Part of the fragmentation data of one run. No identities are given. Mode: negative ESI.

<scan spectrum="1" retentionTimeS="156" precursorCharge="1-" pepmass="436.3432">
<mzs>59.0127 129.8601 131.1758 176.8997 261.9659 274.7200 288.7916</mzs>
<intensities>100 13 14 14 13 13 16</intensities>
</scan>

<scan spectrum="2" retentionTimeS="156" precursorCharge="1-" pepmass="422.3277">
<mzs>66.8986 81.9973 93.0166 169.8150 276.0937 343.0598</mzs>
<intensities>100 82 79 83 97 82</intensities>
</scan>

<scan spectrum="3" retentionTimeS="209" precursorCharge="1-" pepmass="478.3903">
<mzs>59.0126 60.3986 110.2745 208.1517 478.3920</mzs>
<intensities>100 3 3 3 5</intensities>
</scan>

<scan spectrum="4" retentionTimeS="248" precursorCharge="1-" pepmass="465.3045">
<mzs>79.9561 96.9588 223.1219 269.8870 465.3040</mzs>
<intensities>6 94 3 2 100</intensities>
</scan>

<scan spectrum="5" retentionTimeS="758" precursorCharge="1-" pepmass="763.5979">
<mzs>78.9578 107.8662 168.0421 428.2298 521.7323 548.7822 689.5627 763.5926</mzs>
<intensities>100 7 42 9 9 10 59 27</intensities>
</scan>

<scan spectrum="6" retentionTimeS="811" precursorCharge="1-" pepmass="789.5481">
<mzs>78.9577 84.9063 117.9078 152.9948 189.0286 223.2581 283.2634 284.2667 325.9572 360.3367 563.2712 789.5483</mzs>
<intensities>58 10 11 19 11 10 31 29 10 12 11 100</intensities>
</scan>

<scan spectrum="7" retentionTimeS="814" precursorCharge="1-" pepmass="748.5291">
<mzs>86.9368 121.0307 220.8026 233.8686 303.8118 349.8449 485.0095 748.5250</mzs>
<intensities>16 13 15 15 29 15 17 100</intensities>
</scan>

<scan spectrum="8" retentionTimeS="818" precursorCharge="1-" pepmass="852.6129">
<mzs>78.9578 80.0479 303.2319 350.1252 360.9184 371.7186 731.0480 778.5797 852.6057</mzs>
<intensities>26 17 38 20 22 20 21 100 51</intensities>
</scan>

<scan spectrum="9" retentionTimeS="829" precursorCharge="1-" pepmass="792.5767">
<mzs>63.9010 255.2325 260.8495 356.9771 559.1440 718.5399 792.5735</mzs>
<intensities>17 100 23 19 18 99 66</intensities>
</scan>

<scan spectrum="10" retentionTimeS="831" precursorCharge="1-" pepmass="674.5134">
<mzs>137.1340 253.2173 445.7553 674.5121</mzs>
<intensities>17 100 18 69</intensities>
</scan>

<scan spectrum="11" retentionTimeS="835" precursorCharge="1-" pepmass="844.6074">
<mzs>59.0127 78.9577 266.0314 281.2484 548.9778 689.5246 770.5719 844.6057</mzs>
<intensities>16 15 9 100 9 10 96 64</intensities>
</scan>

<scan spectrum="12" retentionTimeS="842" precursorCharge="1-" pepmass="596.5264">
<mzs>59.0127 67.9825 104.1030 110.1048 147.0976 237.2218 280.2666 303.8127 343.9907 536.5070</mzs>
<intensities>34 9 10 9 9 15 17 12 11 100</intensities>
</scan>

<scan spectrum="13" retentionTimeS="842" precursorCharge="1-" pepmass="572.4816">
<mzs>218.7951 225.9020 303.8135 353.6509 356.9178 572.4838</mzs>
<intensities>17 15 22 13 14 100</intensities>
</scan>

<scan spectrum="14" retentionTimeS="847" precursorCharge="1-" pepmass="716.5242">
<mzs>78.9577 79.9533 158.8859 253.2172 255.2315 281.2478 283.2653 416.2617 561.6700 650.3194 716.5229</mzs>
<intensities>14 8 8 25 22 61 19 10 9 9 100</intensities>
</scan>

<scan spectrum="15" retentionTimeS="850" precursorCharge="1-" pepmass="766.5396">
<mzs>54.0742 283.2636 303.2329 766.5364</mzs>
<intensities>9 36 25 100</intensities>
</scan>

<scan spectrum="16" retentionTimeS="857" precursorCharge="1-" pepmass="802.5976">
<mzs>78.9582 82.9494 93.9522 201.8359 281.2482 330.8687 374.3349 389.4111 440.9171 465.0032 693.2025 728.5601 784.8652 802.5948</mzs>
<intensities>13 14 13 15 100 16 16 14 14 15 16 53 17 75</intensities>
</scan>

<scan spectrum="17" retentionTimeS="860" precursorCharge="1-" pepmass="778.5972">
<mzs>59.0125 78.9577 104.9741 227.2011 255.2327 704.5610 778.5933</mzs>
<intensities>27 18 12 15 100 90 79</intensities>
</scan>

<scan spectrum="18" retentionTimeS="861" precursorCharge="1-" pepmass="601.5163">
<mzs>61.0874 61.9871 63.0572 73.8971 78.9778 81.9384 182.0113</mzs>
<intensities>7 100 7 7 7 7 8</intensities>
</scan>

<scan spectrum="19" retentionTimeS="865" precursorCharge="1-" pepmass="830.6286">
<mzs>59.0125 78.9578 89.8960 176.0568 195.0742 281.2485 361.9437 756.5950 830.6241</mzs>
<intensities>15 17 9 9 8 100 9 54 52</intensities>
</scan>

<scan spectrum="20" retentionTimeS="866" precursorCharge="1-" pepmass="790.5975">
<mzs>70.0654 104.1157 118.9889 142.8643 175.1723 281.2484 730.5802 790.5906</mzs>
<intensities>35 35 42 33 35 100 47 93</intensities>
</scan>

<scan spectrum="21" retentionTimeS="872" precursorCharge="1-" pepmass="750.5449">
<mzs>81.9988 170.8031 303.2306 389.2382 685.2669 750.5437</mzs>
<intensities>14 15 24 19 16 100</intensities>
</scan>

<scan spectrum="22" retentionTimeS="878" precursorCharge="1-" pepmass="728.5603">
<mzs>78.9578 87.1197 281.2481 323.0834 728.5593</mzs>
<intensities>16 6 100 6 95</intensities>
</scan>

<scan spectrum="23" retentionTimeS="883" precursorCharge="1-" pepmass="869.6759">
<mzs>61.0246 78.9579 168.0414 198.8914 330.6901 795.6391 869.6813</mzs>
<intensities>16 100 57 18 20 57 40</intensities>
</scan>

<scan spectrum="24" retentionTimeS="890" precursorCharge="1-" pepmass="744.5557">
<mzs>58.9396 76.0496 78.9576 142.0922 169.0948 281.2480 283.2652 744.5540</mzs>
<intensities>6 7 14 7 7 95 25 100</intensities>
</scan>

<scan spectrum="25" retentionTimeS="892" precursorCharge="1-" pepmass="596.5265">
<mzs>59.0126 65.0001 157.0106 181.9880 202.8298 217.8872 326.3988</mzs>
<intensities>100 6 7 7 6 7 7</intensities>
</scan>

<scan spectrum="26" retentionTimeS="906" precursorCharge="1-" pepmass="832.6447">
<mzs>59.0126 78.9576 237.9408 281.2473 309.2809 367.3608 681.8988 748.2635 758.6027 832.6415</mzs>
<intensities>15 15 11 100 15 12 14 11 80 65</intensities>
</scan>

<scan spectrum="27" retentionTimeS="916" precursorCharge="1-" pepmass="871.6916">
<mzs>69.9033 78.9577 111.0584 168.0421 303.8116 308.7631 357.8396 611.4993 797.6569 871.6894</mzs>
<intensities>6 100 5 38 10 5 6 5 55 38</intensities>
</scan>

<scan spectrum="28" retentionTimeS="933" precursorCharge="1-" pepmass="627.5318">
<mzs>61.9871 343.8993 346.4149 550.4628</mzs>
<intensities>100 10 10 9</intensities>
</scan>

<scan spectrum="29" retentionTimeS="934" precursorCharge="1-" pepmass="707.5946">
<mzs>61.9871 128.5864 417.4225</mzs>
<intensities>100 2 2</intensities>
</scan>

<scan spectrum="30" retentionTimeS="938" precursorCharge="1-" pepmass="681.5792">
<mzs>50.9015 61.9871 62.0448 303.8551 361.8105</mzs>
<intensities>6 100 6 13 7</intensities>
</scan>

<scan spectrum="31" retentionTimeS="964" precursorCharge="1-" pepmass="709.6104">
<mzs>61.9870 75.3452 123.5063 301.3262</mzs>
<intensities>100 2 2 2</intensities>
</scan>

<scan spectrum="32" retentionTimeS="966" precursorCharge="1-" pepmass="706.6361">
<mzs>59.0126 113.8889 133.9477 242.2574 314.7302 390.3735 646.6151 653.0318</mzs>
<intensities>35 8 10 10 12 18 100 9</intensities>
</scan>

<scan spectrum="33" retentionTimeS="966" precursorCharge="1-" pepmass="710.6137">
<mzs>51.4408 61.9871 74.3961 83.3785 97.0720 108.7294 338.0489</mzs>
<intensities>5 100 4 4 4 5 4</intensities>
</scan>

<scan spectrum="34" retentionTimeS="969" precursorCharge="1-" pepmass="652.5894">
<mzs>59.0126 68.7608 78.7954 137.5352 257.5486 264.4035 266.2978 454.1671</mzs>
<intensities>100 13 14 13 15 14 14 16</intensities>
</scan>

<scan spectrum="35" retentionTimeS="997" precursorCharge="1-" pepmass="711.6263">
<mzs>50.6284 54.7166 61.9871 95.6929 133.9232 501.3773</mzs>
<intensities>2 2 100 3 2 2</intensities>
</scan>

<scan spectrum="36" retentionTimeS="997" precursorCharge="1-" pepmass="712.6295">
<mzs>61.9871 196.2178 273.8202 303.8114 511.4077</mzs>
<intensities>100 3 3 5 3</intensities>
</scan>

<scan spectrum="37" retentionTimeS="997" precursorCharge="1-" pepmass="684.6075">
<mzs>52.0890 52.0915 54.3795 117.2921 281.7807 387.4085 684.6058</mzs>
<intensities>12 9 10 11 10 10 100</intensities>
</scan>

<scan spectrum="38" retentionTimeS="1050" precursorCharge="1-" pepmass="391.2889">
<mzs>59.0126 69.9522 93.0153 100.9561</mzs>
<intensities>100 4 4 3</intensities>
</scan>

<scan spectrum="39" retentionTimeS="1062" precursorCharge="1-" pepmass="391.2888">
<mzs>50.0804 59.0126 161.1941 372.3272</mzs>
<intensities>3 100 4 4</intensities>
</scan>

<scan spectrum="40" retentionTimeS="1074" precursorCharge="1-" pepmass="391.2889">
<mzs>52.8390 59.0126 60.2135 65.3181 220.1585 229.2469</mzs>
<intensities>3 100 4 3 5 4</intensities>
</scan>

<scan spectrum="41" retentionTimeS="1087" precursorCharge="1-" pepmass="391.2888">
<mzs>59.0126 142.1581 166.1595 185.1017 250.7784 303.8603</mzs>
<intensities>100 3 4 3 4 4</intensities>
</scan>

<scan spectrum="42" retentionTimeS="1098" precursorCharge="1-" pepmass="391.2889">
<mzs>59.0126 93.0125 173.1596 331.2687</mzs>
<intensities>100 3 4 4</intensities>
</scan>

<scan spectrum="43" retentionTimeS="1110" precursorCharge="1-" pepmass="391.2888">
<mzs>53.9111 59.0126 70.4284 94.7392 117.7274 183.7620</mzs>
<intensities>4 100 4 4 4 4</intensities>
</scan>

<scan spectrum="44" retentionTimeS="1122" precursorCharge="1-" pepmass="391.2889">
<mzs>59.0126 111.8863 198.8104 311.2526</mzs>
<intensities>100 3 4 5</intensities>
</scan>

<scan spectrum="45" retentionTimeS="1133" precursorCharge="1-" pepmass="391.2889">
<mzs>59.0126 80.7543 105.2044 182.2000</mzs>
<intensities>100 3 3 4</intensities>
</scan>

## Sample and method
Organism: Mus musculus
Instrument: Thermo Q Exactive HF hybrid Orbitrap
Run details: treatment: vehicle; material: Cultured cells; vehicle: Vehicle; chromatography: HILIC; WatersTM CSH-C18 (2.1 x100 mm, 1.7 μm)
Data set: Targeting Pancreatic Cancer Metabolic Dependencies through Glutamine Antagonism (Lipidomics mus musculus)
